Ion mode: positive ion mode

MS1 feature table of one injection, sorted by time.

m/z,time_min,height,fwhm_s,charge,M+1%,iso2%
190.050,12.78,5.3e4,238,-,-,-
830.507,12.78,3.8e4,36,-,-,-
199.143,12.81,5.1e4,25,-,-,-
402.087,12.81,3.7e4,12,-,-,-
424.102,12.83,1.3e5,14,1,16,-
144.102,12.86,1.8e5,22,1,7,-
202.119,12.86,5.9e4,57,-,-,-
340.063,12.91,5.0e4,25,-,-,-
177.033,12.94,7.2e4,19,-,-,-
231.043,12.94,4.0e4,17,-,-,-
309.079,12.96,1.2e5,20,-,-,-
350.039,12.96,7.6e4,12,-,-,-
344.031,12.96,6.8e4,16,-,-,-
330.072,12.96,4.9e4,43,-,-,-
988.528,13.12,4.2e4,28,-,-,-
988.648,13.17,4.1e4,11,-,-,-
566.968,13.17,4.0e4,25,-,-,-
548.974,13.19,1.1e5,26,-,-,-
589.985,13.19,9.5e4,25,1,30,-
545.981,13.19,8.6e4,22,-,-,-
586.994,13.19,8.4e4,25,1,36,29
467.108,13.19,6.0e4,16,-,-,-
562.993,13.22,3.7e4,25,-,-,-
545.966,13.25,5.5e4,26,-,-,-
988.412,13.25,5.3e4,34,1,35,-
599.065,13.25,3.8e4,14,-,-,-
155.048,13.27,5.3e4,57,-,-,-
548.957,13.27,5.0e4,28,1,52,-
598.068,13.27,4.6e4,14,-,-,-
988.705,13.30,7.8e4,19,1,63,-
177.087,13.32,6.3e4,33,-,-,-
988.940,13.32,5.6e4,26,-,-,-
570.954,13.32,3.9e4,25,-,-,-
988.764,13.35,6.3e4,36,-,-,-
988.471,13.35,6.0e4,20,-,-,-
988.882,13.35,5.8e4,28,-,-,-
152.057,13.40,5.0e4,56,-,-,-
988.588,13.45,7.4e4,9,-,-,-
246.181,13.58,2.9e5,20,1,14,-
366.214,13.58,4.8e4,19,-,-,-
177.109,13.61,9.3e4,19,-,-,-
191.077,13.61,4.8e4,19,-,-,-
154.124,13.63,2.4e5,19,-,-,-
199.091,13.63,1.4e5,20,-,-,-
90.095,13.63,7.6e4,22,-,-,-
129.102,13.63,6.9e4,33,-,-,-
154.130,13.63,6.1e4,22,-,-,-
137.117,13.66,8.6e4,22,-,-,-
779.700,13.69,9.8e4,26,-,-,-
136.100,13.69,9.3e4,22,-,-,-
857.368,13.69,6.3e4,19,-,-,-
988.527,13.69,4.6e4,12,-,-,-
84.081,13.69,4.4e4,26,-,-,-
714.642,13.71,2.1e5,8,-,-,-
779.517,13.71,1.7e5,19,-,-,-
714.809,13.71,1.5e5,34,-,-,-
714.892,13.71,1.0e5,34,-,-,-
715.224,13.71,4.9e4,31,-,-,-
779.608,13.74,1.3e5,29,-,-,-
779.790,13.74,9.5e4,9,-,-,-
234.982,13.74,8.7e4,14,-,-,-
101.071,13.76,3.5e5,36,-,-,-
779.881,13.76,7.8e4,25,-,-,-
857.568,13.76,7.5e4,17,-,-,-
780.063,13.76,6.2e4,22,-,-,-
715.141,13.76,5.4e4,37,-,-,-
780.153,13.76,4.3e4,26,-,-,-
100.087,13.84,9.8e4,124,-,-,-
857.669,13.84,6.3e4,22,-,-,-
714.726,13.87,1.5e5,25,-,-,-
779.335,13.87,1.0e5,14,-,-,-
714.558,13.89,1.4e5,18,-,-,-
555.146,13.89,1.1e5,12,1,28,-
714.475,13.89,8.3e4,26,-,-,-
347.072,13.89,7.4e4,15,-,-,-
779.972,13.89,6.0e4,43,-,-,-
476.196,13.89,5.8e4,11,-,-,-
401.049,13.89,5.7e4,14,-,-,-
422.035,13.89,5.1e4,12,-,-,-
779.244,13.89,4.6e4,12,-,-,-
828.087,13.89,4.5e4,14,-,-,-
367.134,13.92,2.6e5,12,1,15,-
70.065,13.92,1.5e5,8,-,-,-
286.055,13.92,1.5e5,14,1,13,-
779.426,13.92,1.2e5,23,-,-,-
194.045,13.92,1.2e5,15,-,-,-
380.129,13.92,1.0e5,11,-,-,-
212.055,13.92,8.8e4,14,-,-,-
385.072,13.92,8.2e4,15,1,29,-
660.172,13.92,7.8e4,9,-,-,-
407.054,13.92,6.3e4,15,-,-,-
710.076,13.92,5.5e4,49,-,-,-
709.091,13.92,5.3e4,14,-,-,-
339.103,13.92,4.9e4,11,-,-,-
464.004,13.92,4.9e4,17,-,-,-
425.140,13.92,4.9e4,9,-,-,-
199.143,13.92,4.6e4,18,-,-,-
276.071,13.94,2.0e5,12,-,-,-
175.110,13.94,1.8e5,15,-,-,-
175.179,13.94,1.6e5,18,-,-,-
